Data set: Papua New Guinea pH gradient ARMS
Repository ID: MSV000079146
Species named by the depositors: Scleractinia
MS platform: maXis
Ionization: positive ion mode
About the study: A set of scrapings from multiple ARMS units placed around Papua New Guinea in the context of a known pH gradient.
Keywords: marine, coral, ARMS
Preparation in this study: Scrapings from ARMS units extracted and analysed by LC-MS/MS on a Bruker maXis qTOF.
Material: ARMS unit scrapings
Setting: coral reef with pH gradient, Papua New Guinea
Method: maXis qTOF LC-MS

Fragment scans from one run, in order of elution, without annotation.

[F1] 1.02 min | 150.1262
94.076|18;106.061|10;108.087|11;116.930|9;117.055|7;120.080|26;133.096|16;134.094|50;135.104|100;135.930|5;136.109|22;137.116|8;147.810|9;150.126|32

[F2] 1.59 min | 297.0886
101.953|17;116.932|16;143.087|18;143.950|18;152.957|14;184.102|18;187.087|14;188.090|14;202.039|15;202.110|100;203.113|29;210.923|15;216.132|14;217.136|14

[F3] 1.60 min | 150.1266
90.902|8;107.073|11;115.050|9;120.087|10;125.016|12;134.097|73;135.104|100;136.101|13;150.127|18

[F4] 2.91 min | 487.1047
102.058|6;106.050|5;163.067|6;166.072|6;199.175|6;211.054|21;221.134|6;255.047|100;256.049|17;300.988|6;373.153|5;383.075|6;419.166|6;450.190|5

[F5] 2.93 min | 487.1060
159.072|4;185.168|4;207.105|4;211.057|16;243.117|4;255.048|100;256.051|24;256.124|4;257.063|6;273.044|8;308.863|4;381.107|4

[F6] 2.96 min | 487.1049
168.074|5;211.061|19;225.121|5;255.047|100;255.090|8;256.047|15;273.056|6;287.050|6;296.771|7;340.002|5;346.843|5;347.863|5;364.170|7;398.144|5

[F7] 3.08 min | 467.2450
139.043|16;151.043|17;178.053|12;183.140|16;209.985|14;237.110|13;253.145|15;281.169|12;299.110|14;300.019|12;325.962|14;330.053|12;351.917|16;467.248|100

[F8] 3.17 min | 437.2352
107.049|16;179.077|24;187.065|17;240.922|17;278.961|17;292.031|18;327.102|19;344.076|24;360.068|22;391.173|19;406.005|18;421.905|19;429.955|19;437.236|100

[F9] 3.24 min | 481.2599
110.070|13;185.122|12;212.130|13;236.109|16;255.108|12;263.092|12;309.203|13;328.136|21;340.089|12;350.977|15;400.100|14;428.302|13;464.091|13;481.264|100

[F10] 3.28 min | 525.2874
120.075|7;144.981|8;151.129|8;226.119|7;231.057|7;263.140|7;321.119|8;323.248|7;380.040|9;388.137|8;400.291|7;412.196|8;480.012|7;525.289|100

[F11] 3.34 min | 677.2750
260.050|17;269.125|25;291.113|17;401.183|16;490.017|18;542.314|18;565.237|19;582.217|17;593.207|19;609.231|19;627.247|23;659.276|100;659.334|17;660.275|53

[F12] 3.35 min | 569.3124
216.137|12;243.145|12;259.050|17;259.149|14;288.085|13;321.090|13;347.013|14;356.065|14;372.116|12;386.104|17;421.370|14;449.122|14;469.271|14;569.311|100

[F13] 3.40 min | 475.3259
189.022|10;256.134|15;257.096|12;267.097|9;277.099|11;303.147|9;316.354|13;322.211|9;322.776|11;339.113|10;376.371|10;384.971|9;428.731|10;475.324|100

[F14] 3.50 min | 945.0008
224.059|91;380.932|79;408.077|76;481.202|64;684.309|67;707.440|80;738.854|83;741.402|64;746.494|67;804.836|64;805.695|99;860.843|67;918.781|76;944.989|100

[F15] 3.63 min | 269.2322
97.074|16;107.051|34;116.984|16;121.105|16;125.090|17;126.103|100;127.110|18;128.142|16;135.059|15;143.129|22;157.103|16;164.058|15;180.000|16;209.072|18

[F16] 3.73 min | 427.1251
160.083|10;164.114|7;174.092|7;187.107|9;188.118|100;189.123|30;240.107|7;256.044|7;258.102|7;318.180|7;319.180|9;333.179|17;348.206|10;427.124|66

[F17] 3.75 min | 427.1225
124.079|14;158.084|12;160.077|13;164.081|13;170.092|13;187.109|24;188.117|100;189.124|43;224.109|13;275.065|16;325.916|15;333.180|17;350.358|13;427.122|99

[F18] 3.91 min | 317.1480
106.063|20;119.105|16;120.082|37;134.061|46;135.069|19;136.071|21;148.074|100;166.084|64;176.069|60;186.003|17;194.079|87;195.081|19;261.882|23;263.880|20

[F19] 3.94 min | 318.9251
115.054|10;130.017|9;130.064|9;134.062|12;148.074|21;166.090|15;167.091|10;220.982|67;221.009|15;222.981|100;223.985|12;299.898|15;301.898|22;303.899|20

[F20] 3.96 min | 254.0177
119.052|32;175.100|28;178.029|28;179.101|26;205.043|40;209.979|36;211.997|25;213.045|29;223.999|48;238.196|32;244.998|26;246.004|53;247.003|27;254.016|100

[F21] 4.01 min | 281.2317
105.077|16;125.086|16;126.103|100;127.111|22;133.068|15;147.018|17;150.123|14;170.056|16;179.962|18;194.054|16;222.187|32;235.006|17;257.055|16;264.221|16

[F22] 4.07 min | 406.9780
130.122|100;131.126|15;160.920|9;208.080|11;212.072|10;250.080|9;275.863|16;277.866|24;279.852|12;284.858|13;298.900|10;389.176|10;404.988|11;406.980|35

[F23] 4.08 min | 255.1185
97.989|16;121.087|16;132.000|20;143.077|16;151.053|19;152.060|47;160.922|17;165.069|17;167.083|100;168.091|18;201.106|18;205.043|25;211.088|17;220.936|17

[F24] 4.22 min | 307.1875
109.067|34;109.102|100;110.106|32;113.061|17;117.072|15;135.024|14;137.096|15;151.073|14;167.079|14;187.161|17;194.862|16;194.906|14;299.124|16;305.152|27

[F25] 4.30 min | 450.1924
119.081|20;120.082|18;167.010|20;198.176|19;251.123|21;260.159|23;270.889|20;326.987|26;328.183|19;360.201|18;374.190|100;375.203|23;447.390|18;450.193|31

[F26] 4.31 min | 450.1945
109.061|17;125.028|18;254.985|20;290.116|19;292.117|24;307.037|21;328.192|29;363.127|21;374.197|100;374.275|18;375.201|27;377.047|19;400.217|19;450.198|26

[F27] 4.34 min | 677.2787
206.082|17;283.044|17;298.910|14;313.120|15;356.216|15;358.134|16;359.129|18;373.136|100;374.148|15;375.148|14;452.198|15;514.263|17;546.140|15;675.260|19

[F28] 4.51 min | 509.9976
238.906|77;283.212|55;286.183|64;313.131|60;325.061|61;336.159|66;345.088|69;395.159|57;413.142|78;445.103|62;449.228|64;485.762|74;490.237|72;507.308|100

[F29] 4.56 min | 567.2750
138.045|17;147.114|16;156.077|19;224.065|19;229.062|17;258.087|18;279.091|16;299.107|16;318.884|16;334.039|16;348.223|16;407.185|19;434.142|19;567.278|100

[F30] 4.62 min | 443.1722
115.042|21;243.105|17;267.108|24;277.141|17;295.141|19;303.084|43;307.146|53;326.901|18;331.092|25;337.906|20;349.157|20;375.214|19;387.129|26;443.174|100

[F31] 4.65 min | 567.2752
183.140|13;184.032|13;187.101|13;272.162|13;275.165|20;352.889|13;362.991|12;371.902|12;381.015|15;412.936|15;428.064|12;460.135|14;499.127|13;567.282|100

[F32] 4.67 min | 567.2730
220.936|10;235.040|10;239.088|10;249.159|10;341.239|10;390.210|9;394.127|10;426.221|11;455.089|10;469.522|10;512.216|10;549.270|10;550.338|9;567.278|100

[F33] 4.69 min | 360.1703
231.095|5;233.066|4;247.087|14;248.092|5;258.078|6;259.086|100;260.090|22;276.112|16;277.116|6

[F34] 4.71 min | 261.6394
135.064|97;143.085|89;172.073|82;184.021|91;193.016|82;198.956|83;206.110|92;210.115|97;213.133|100;215.918|91;231.138|94;250.073|92;253.132|97;254.961|95

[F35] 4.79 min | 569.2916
184.072|21;203.961|15;210.106|17;215.106|16;224.017|15;259.069|17;292.964|15;308.954|15;452.863|16;462.186|15;493.655|17;530.368|17;567.286|26;569.297|100

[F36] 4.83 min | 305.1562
142.054|22;161.134|27;167.000|15;171.036|17;178.127|16;189.896|20;191.119|16;199.035|16;217.014|18;232.005|18;245.098|15;285.081|19;290.106|18;305.157|100

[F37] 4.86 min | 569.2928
104.108|79;135.078|82;222.148|84;233.119|79;241.099|81;263.105|100;332.202|82;339.936|79;353.704|81;373.205|79;384.867|86;393.208|91;453.181|84;490.173|81

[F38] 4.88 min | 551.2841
151.112|14;172.118|12;188.042|11;194.929|12;211.155|12;251.192|13;258.103|12;277.070|17;284.120|12;390.232|11;441.037|13;533.283|17;549.265|13;551.284|100

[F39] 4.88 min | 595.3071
107.049|10;107.963|8;130.101|9;130.999|9;209.012|8;379.110|9;385.147|9;393.326|9;395.201|9;457.743|10;461.835|9;473.303|9;593.311|19;595.314|100

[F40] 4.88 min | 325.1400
98.973|15;115.059|18;119.087|17;142.063|15;145.058|15;147.107|15;158.994|15;170.058|100;181.026|21;208.006|18;224.009|17;225.043|15;244.028|46;258.049|15

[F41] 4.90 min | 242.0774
114.963|12;115.054|100;116.059|14;142.065|35;143.047|10;147.079|20;155.054|16;169.927|12;170.059|87;171.062|31;208.007|37;209.004|20;226.018|71;233.043|11

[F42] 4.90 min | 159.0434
103.055|11;106.993|14;115.055|100;116.046|10;117.055|13;124.972|11;132.078|11;133.036|11;140.936|13;141.057|10;142.065|49;144.046|50;145.051|27;146.056|17

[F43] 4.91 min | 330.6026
132.104|11;142.070|12;170.060|100;171.062|25;226.019|16;229.014|11;244.022|19;245.030|14;258.042|29;263.115|11;274.087|11;276.056|21;286.073|11;312.178|11

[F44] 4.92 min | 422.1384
170.060|74;171.065|16;221.061|12;224.067|100;240.034|18;241.036|8;242.081|10;258.043|25;259.055|9;267.040|5;276.055|13;277.058|9;286.046|5;321.038|7

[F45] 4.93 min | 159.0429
106.065|14;115.055|100;116.053|20;122.947|6;123.117|16;123.984|11;134.939|14;142.062|8;144.043|14;145.051|13;146.083|13;153.068|14

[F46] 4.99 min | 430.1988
259.095|17;279.051|16;327.041|17;351.204|18;368.215|16;383.691|21;401.168|18;402.396|19;403.199|28;403.703|17;412.209|100;412.708|53;413.239|16;417.653|17

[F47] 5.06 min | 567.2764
176.101|15;261.036|15;265.097|15;298.855|16;325.173|17;342.108|16;342.306|20;369.113|16;369.679|15;372.036|16;374.146|20;414.158|17;523.333|17;567.281|100

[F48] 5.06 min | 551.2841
138.017|37;146.991|34;185.070|33;199.035|34;237.141|31;259.117|31;323.191|31;339.052|36;366.254|31;415.196|34;429.131|32;458.939|32;472.366|35;551.285|100

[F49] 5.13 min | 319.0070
103.849|8;115.050|9;124.093|8;153.076|9;179.138|8;180.068|20;241.133|9;258.986|56;259.989|10;260.985|46;261.983|12;276.997|100;277.998|11;278.994|86

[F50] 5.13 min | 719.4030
119.084|20;127.036|20;127.110|29;135.114|19;189.160|32;213.173|20;231.212|43;245.192|20;257.225|35;353.328|19;395.366|19;423.365|100;455.103|19;717.366|38

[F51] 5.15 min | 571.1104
131.052|28;143.084|52;171.081|100;172.084|50;183.038|46;201.051|50;226.053|38;232.026|32;244.060|33;251.005|50;253.001|30;291.065|32;292.092|41;391.031|48

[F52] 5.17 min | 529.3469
136.116|12;174.954|13;184.078|31;189.154|12;256.137|12;259.925|12;338.129|12;343.124|14;343.991|13;357.250|12;404.027|12;422.220|12;447.294|12;529.349|100

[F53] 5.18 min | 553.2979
170.059|9;243.176|7;251.154|8;261.146|7;271.139|10;284.251|7;290.740|7;294.173|8;322.655|7;331.087|7;391.251|8;405.256|8;497.119|8;553.298|100

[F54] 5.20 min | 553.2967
125.066|11;159.090|12;175.144|11;205.120|13;231.081|11;245.123|11;288.919|11;291.131|13;323.181|11;345.074|13;524.295|11;536.357|39;551.291|17;553.299|100

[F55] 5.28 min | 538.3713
165.092|15;167.033|12;207.073|12;223.146|13;307.177|12;335.190|11;337.040|12;369.003|12;413.726|14;422.798|12;518.341|14;520.361|100;521.360|27;522.377|16

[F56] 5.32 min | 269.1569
115.055|66;128.062|72;141.071|53;152.061|95;153.065|63;165.069|84;166.076|45;167.086|100;169.096|52;179.082|63;180.091|80;181.099|50;195.118|41;209.133|45

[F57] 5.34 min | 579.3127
115.059|8;149.135|7;170.108|7;211.149|7;218.065|8;279.088|8;314.076|7;345.211|9;362.021|6;400.782|8;542.190|8;577.299|11;577.365|8;579.314|100

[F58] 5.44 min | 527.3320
146.071|17;147.124|14;193.072|14;243.139|13;269.153|14;291.219|14;311.190|16;316.978|15;344.168|14;396.054|14;397.255|14;525.270|14;525.342|18;527.336|100

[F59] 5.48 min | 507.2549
151.114|5;168.076|4;184.070|10;198.176|5;203.104|4;240.092|5;252.158|5;268.136|5;291.080|5;301.054|6;395.175|5;438.232|5;465.379|5;507.259|100

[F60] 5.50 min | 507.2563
163.065|13;193.036|10;195.101|18;269.190|11;296.147|12;311.212|11;315.068|11;324.886|10;334.171|10;350.158|11;355.199|10;365.285|13;437.229|11;507.256|100

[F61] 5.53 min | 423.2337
105.073|10;107.086|11;189.127|10;197.127|10;211.112|11;241.983|10;247.112|10;260.179|11;275.043|11;295.001|10;342.132|12;355.178|11;375.191|10;423.235|100

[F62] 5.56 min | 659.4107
151.070|14;174.100|16;181.093|15;183.059|14;248.066|15;325.169|14;333.228|15;347.204|14;431.777|41;533.272|13;579.185|13;598.166|14;657.397|42;659.410|100

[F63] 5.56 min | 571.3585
104.106|6;107.086|6;147.076|6;154.997|6;182.107|6;241.061|6;285.137|6;359.155|6;370.199|6;387.153|6;511.337|12;527.045|6;551.333|6;571.362|100

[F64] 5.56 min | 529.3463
131.085|18;143.118|15;149.093|25;161.129|14;205.159|26;276.123|17;406.294|14;418.136|16;469.245|14;509.326|27;510.322|18;527.249|15;527.331|64;529.344|100

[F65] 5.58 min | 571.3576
183.029|6;221.119|6;259.172|6;284.140|6;311.204|6;360.133|6;371.146|6;380.094|6;409.071|6;449.329|6;455.284|6;511.335|12;553.279|7;571.360|100

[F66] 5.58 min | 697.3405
283.024|22;302.122|25;331.126|23;332.129|42;339.151|26;365.246|25;376.826|27;389.225|28;411.203|25;452.367|22;468.281|23;557.148|24;616.811|28;697.344|100

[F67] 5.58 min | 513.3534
133.105|12;145.082|13;184.108|13;209.106|16;232.050|16;327.231|18;343.021|12;345.244|19;347.256|15;353.199|16;429.295|16;454.266|14;511.297|15;513.355|100

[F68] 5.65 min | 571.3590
100.115|4;159.001|6;162.994|4;266.142|4;269.163|4;284.134|4;308.171|5;318.247|4;407.201|4;508.242|4;511.337|8;525.238|6;547.830|4;571.362|100

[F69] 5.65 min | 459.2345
119.090|7;123.117|7;175.112|7;178.133|8;187.137|7;207.104|7;210.078|7;241.064|8;263.202|7;385.198|9;416.235|7;457.291|9;457.479|8;459.236|100

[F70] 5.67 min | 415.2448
107.088|29;113.067|20;115.088|44;119.085|100;120.089|26;129.056|18;135.081|45;167.085|18;189.102|19;234.092|18;241.167|22;317.208|18;384.175|17;415.248|67

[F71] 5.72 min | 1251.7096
391.237|17;533.108|15;606.230|13;626.268|15;635.711|13;637.358|100;638.358|91;639.368|27;640.371|13;699.370|21;700.371|15;709.687|13;758.730|13;836.115|13

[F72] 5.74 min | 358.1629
121.101|38;131.001|36;147.034|35;156.036|47;158.995|33;196.113|32;219.050|30;228.057|41;277.140|96;279.135|32;293.056|56;311.068|39;312.069|29;358.165|100

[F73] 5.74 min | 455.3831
95.088|11;97.086|11;112.076|14;116.071|100;158.081|48;175.144|15;211.150|11;245.226|23;315.164|14;378.303|42;385.183|11;396.311|86;397.316|17;455.385|94

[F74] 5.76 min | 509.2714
143.026|3;153.034|3;174.079|3;212.073|4;271.087|4;289.138|4;322.152|4;329.205|5;330.203|3;345.235|3;390.699|4;395.418|3;427.287|4;509.274|100

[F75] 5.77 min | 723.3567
139.069|10;238.025|11;259.080|10;307.172|10;336.208|9;337.234|11;344.975|10;376.183|9;389.241|9;392.215|9;448.235|13;493.263|10;690.433|11;723.360|100

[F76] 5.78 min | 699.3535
64.914|9;125.097|9;137.095|9;145.051|10;177.167|11;192.108|9;241.108|9;339.191|9;358.662|10;377.221|10;392.253|9;482.059|10;613.110|10;699.360|100

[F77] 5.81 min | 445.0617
116.072|9;167.040|5;169.100|4;185.040|12;203.050|7;241.067|5;265.110|5;289.025|5;329.075|6;347.095|52;348.109|7;365.105|100;366.108|17;443.360|5

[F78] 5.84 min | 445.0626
112.077|37;116.068|51;147.117|24;149.132|25;157.106|26;183.129|26;185.047|46;223.044|24;270.097|25;322.240|33;329.083|31;347.090|100;365.106|95;443.380|33

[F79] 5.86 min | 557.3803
109.099|13;157.023|18;227.955|13;237.114|12;251.132|20;292.130|13;349.183|12;357.208|17;389.260|34;427.164|14;473.324|26;497.368|16;555.376|40;557.382|100

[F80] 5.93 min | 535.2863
104.107|23;139.113|11;144.091|11;149.062|10;217.192|15;253.199|10;257.125|10;302.216|11;313.244|12;317.201|10;343.228|11;381.206|13;387.161|11;535.288|100

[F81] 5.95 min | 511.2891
105.110|7;109.107|7;124.020|6;132.108|7;184.076|6;224.115|7;280.174|11;326.193|6;327.225|6;345.246|20;429.309|6;495.341|7;509.317|12;511.291|100

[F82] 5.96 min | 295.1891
96.088|12;109.066|19;111.042|20;116.062|13;119.089|14;125.026|14;137.059|100;137.095|14;138.064|14;176.104|15;184.081|13;211.094|14;213.077|14;251.003|13

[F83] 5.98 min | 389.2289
97.068|13;105.069|13;133.063|13;156.983|13;173.062|12;197.052|13;198.108|12;205.083|100;207.136|27;223.086|12;251.186|12;266.113|12;316.171|13;339.151|17

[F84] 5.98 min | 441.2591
107.086|20;135.082|18;149.013|18;159.120|20;163.152|22;207.123|21;243.043|21;297.079|18;323.188|18;328.884|20;335.113|19;352.239|20;357.133|19;441.259|100

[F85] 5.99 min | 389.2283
95.084|16;127.012|14;131.004|14;191.025|20;193.102|17;205.083|100;207.135|33;209.133|16;220.998|16;231.096|15;242.101|16;292.167|15;293.049|21;300.092|17

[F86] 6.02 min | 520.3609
145.101|6;184.072|7;213.053|6;236.151|13;260.124|6;286.187|5;321.212|6;365.140|7;367.185|5;375.249|5;382.211|5;416.292|5;456.730|5;520.365|100

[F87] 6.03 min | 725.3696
347.107|16;358.205|17;364.176|21;379.249|16;389.228|21;389.265|17;442.157|16;495.758|16;513.348|37;615.256|21;627.383|19;668.710|16;683.207|18;725.380|100

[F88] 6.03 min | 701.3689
163.055|20;287.238|32;288.911|21;344.143|27;349.197|19;377.234|21;379.187|21;379.290|32;381.193|28;457.368|21;503.275|20;539.210|21;566.318|29;701.375|100

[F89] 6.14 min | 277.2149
91.055|70;91.073|23;93.074|24;95.087|47;105.069|31;107.086|99;112.990|31;121.103|32;130.073|37;131.000|80;131.086|51;149.007|100;152.984|35;156.037|23

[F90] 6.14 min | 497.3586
118.051|14;124.999|8;168.076|7;184.071|100;191.100|19;236.148|46;237.149|10;329.243|26;330.247|14;358.243|9;413.300|14;478.357|10;479.347|10;497.362|48

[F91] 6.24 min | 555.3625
104.106|13;233.089|14;289.155|22;291.168|12;291.194|12;295.219|10;327.227|23;357.160|17;387.251|32;471.304|24;495.346|19;497.352|13;551.871|11;555.367|100
